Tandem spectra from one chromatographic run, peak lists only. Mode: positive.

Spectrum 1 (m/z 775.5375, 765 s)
top (over 60%): 184.074 | mid (5 to 25%): 775.538 773.530 772.515 732.508 731.489 730.496 631.495 460.305 412.256 388.288 385.270 361.270 355.072 265.175 245.240 185.083 184.102 164.006 145.998 97.107 | low (up to 5%): 651.520 635.520 611.563 578.516 544.172 426.213 387.281 362.272 332.301 307.307 289.291 267.116 136.113 120.965 83.089

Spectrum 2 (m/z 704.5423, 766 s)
top (over 60%): 184.072 | high (25 to 60%): 339.286 304.153 | mid (5 to 25%): 704.533 645.581 593.419 574.401 564.533 561.520 499.413 480.279 462.306 462.287 435.295 434.280 391.138 369.347 365.268 351.152 350.161 338.283 322.172 313.271 286.154 276.176 266.277 263.165 244.139 235.129 185.089 177.110 173.136 163.068 149.094 139.108 109.106

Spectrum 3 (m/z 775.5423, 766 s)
top (over 60%): 184.074 | mid (5 to 25%): 773.615 772.511 732.485 731.512 731.478 730.481 729.474 652.533 633.521 631.502 418.302 306.189 185.071 164.007 145.996 | low (up to 5%): 773.507 772.560 719.454 634.508 632.575 616.569 595.467 447.296 433.360 427.276 357.162 221.080 194.998 187.146 186.078 146.980 123.118 120.966 107.107 93.072

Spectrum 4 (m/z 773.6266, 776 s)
top (over 60%): 184.074 | mid (5 to 25%): 770.592 733.494 732.507 731.491 729.492 628.527 385.276 186.078 185.078 164.008 120.963 | low (up to 5%): 770.525 726.520 717.478 633.516 631.579 629.556 629.483 610.525 580.561 464.245 463.224 459.236 449.343 387.290 369.145 340.395 338.205 315.293 289.280 267.156 213.118 195.004 139.073 104.107

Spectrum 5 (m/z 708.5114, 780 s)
top (over 60%): 607.389 551.326 | high (25 to 60%): 663.451 608.394 495.264 | mid (5 to 25%): 664.508 664.456 609.407 553.330 552.331 496.265 440.198 184.075 | low (up to 5%): 706.572 705.553 687.444 663.691 525.458 497.277 496.376 482.180 439.266 350.208 340.285 335.217 323.170 322.165 271.176 223.094 177.108 133.084 124.124

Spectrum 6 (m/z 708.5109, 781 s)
top (over 60%): 663.451 607.390 551.328 | high (25 to 60%): 664.455 608.393 552.330 496.274 495.264 | mid (5 to 25%): 665.456 609.395 553.331 439.205 184.078 | low (up to 5%): 708.511 688.453 663.548 584.066 553.397 551.441 497.282 491.392 383.145 363.165 297.165 271.111 253.128 180.052 117.092

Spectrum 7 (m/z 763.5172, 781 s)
top (over 60%): 184.075 101.075 | mid (5 to 25%): 760.592 723.500 709.541 705.493 625.507 603.536 581.488 577.523 441.235 264.242 251.128 185.076 164.999 164.010 163.078 149.100 146.985 134.038 109.112 102.131 100.115 98.039 | low (up to 5%): 761.587 760.527 742.593 706.484 623.490 593.214 582.378 496.422 438.291 253.108 102.073 98.100

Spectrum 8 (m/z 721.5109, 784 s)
top (over 60%): 184.076 | mid (5 to 25%): 685.466 663.446 607.390 551.326 495.262 364.261 362.277 361.277 185.081 | low (up to 5%): 686.432 685.423 664.454 627.537 624.510 609.131 608.388 577.515 561.529 552.336 496.262 366.201 280.288 259.252 171.125 157.103 145.103 131.088 125.006 105.073 99.083 86.100

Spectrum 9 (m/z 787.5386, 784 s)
top (over 60%): 184.074 | high (25 to 60%): 124.090 | mid (5 to 25%): 185.080 125.086 125.002 123.094 122.101 | low (up to 5%): 748.507 747.499 732.534 732.484 731.509 727.514 726.513 649.517 601.513 585.534 583.358 469.275 428.253 337.282 186.086 124.125 120.967 85.110

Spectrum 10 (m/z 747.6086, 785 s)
top (over 60%): 184.075 | mid (5 to 25%): 704.471 703.471 606.551 605.547 361.272 176.994 164.010 120.965 95.090 | low (up to 5%): 705.477 663.500 605.486 603.528 463.223 390.273 387.279 362.286 330.289 279.261 203.178 189.162 189.136 185.081 161.138 147.118 121.115 117.077 88.117 84.085

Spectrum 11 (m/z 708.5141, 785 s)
top (over 60%): 663.455 607.393 551.329 495.267 | high (25 to 60%): 664.457 608.402 552.331 | mid (5 to 25%): 665.462 609.392 553.337 497.269 496.272 439.203 | low (up to 5%): 708.521 440.202

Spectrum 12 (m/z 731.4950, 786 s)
top (over 60%): 184.075 | high (25 to 60%): 339.290 337.275 | mid (5 to 25%): 731.493 704.467 687.450 686.454 668.773 648.671 633.573 607.382 592.536 592.503 591.552 589.595 589.538 587.534 565.543 561.326 392.283 390.272 365.296 365.262 364.282 340.303 339.395 339.341 308.301 307.297 306.281 203.195 164.007 137.131 125.006 109.108 95.087

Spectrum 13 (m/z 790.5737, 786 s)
top (over 60%): 184.074 | high (25 to 60%): 124.090 | mid (5 to 25%): 790.578 787.604 732.506 731.504 605.557 185.075 125.089 | low (up to 5%): 747.498 649.532 607.572 607.509 607.401 604.518 586.513 584.523 482.328 339.285 198.976 167.982 164.010 147.986 123.094 109.093 86.101

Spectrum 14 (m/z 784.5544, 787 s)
top (over 60%): 184.075 | high (25 to 60%): 124.090 | mid (5 to 25%): 125.087 122.099 | low (up to 5%): 782.566 607.398 600.498 337.269 185.081 123.099

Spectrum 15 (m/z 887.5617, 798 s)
top (over 60%): 283.020 | high (25 to 60%): 887.555 627.528 184.075 | mid (5 to 25%): 885.552 884.527 631.556 630.558 629.549 628.539 625.513 611.541 606.550 605.546 603.530 395.317 342.308 341.303 253.118 183.116 101.068 | low (up to 5%): 612.540 602.296 601.509 584.524 443.208 366.129 340.997 323.188 284.023 227.133 225.128 205.098 167.986 109.108 109.031

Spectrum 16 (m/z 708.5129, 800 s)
top (over 60%): 184.073 | mid (5 to 25%): 706.533 663.455 607.390 593.285 576.687 552.324 496.286 457.774 422.059 340.287 306.985 264.263 215.105 186.075 138.065 | low (up to 5%): 705.309 678.247 668.522 662.302 643.626 616.929 564.528 561.920 521.504 509.522 480.764 440.055 417.016 344.798 328.023 279.098 271.869 267.051 218.979 205.053

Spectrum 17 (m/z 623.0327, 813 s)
top (over 60%): 623.031 540.003 | high (25 to 60%): 558.019 129.104 | mid (5 to 25%): 616.001 571.281 563.827 559.027 554.305 532.795 521.695 517.997 516.256 500.296 498.704 495.515 477.985 457.982 452.188 440.171 427.153 424.264 416.985 393.968 390.744 336.050 335.868 291.059 288.808 258.919 247.022 214.917 209.064 181.022 169.951 138.057

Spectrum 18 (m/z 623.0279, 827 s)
top (over 60%): 540.010 | high (25 to 60%): 558.011 477.994 | mid (5 to 25%): 575.827 539.934 488.209 478.753 464.737 462.934 461.028 456.015 454.746 428.813 411.047 402.374 393.969 388.951 387.380 376.999 369.216 363.935 354.023 351.957 350.803 334.987 331.977 322.883 319.805 308.226 295.148 292.851 291.936 270.896 248.996 239.092 137.045

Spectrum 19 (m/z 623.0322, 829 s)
top (over 60%): 623.031 558.013 540.004 | high (25 to 60%): 477.986 455.990 415.970 299.063 248.980 221.985 | mid (5 to 25%): 550.729 525.353 518.799 496.973 475.987 470.730 457.992 445.949 436.960 415.780 395.259 365.905 356.902 311.952 309.952 304.930 289.957 287.945 267.924 248.911 233.009 221.141 167.058

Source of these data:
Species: Homo sapiens
MS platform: maXis
Method: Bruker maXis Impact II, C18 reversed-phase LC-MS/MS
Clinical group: cystic fibrosis
Material: sputum
Extract: ethyl acetate and methanol
Dataset: Longitudinal CF Sputum Samples
Repository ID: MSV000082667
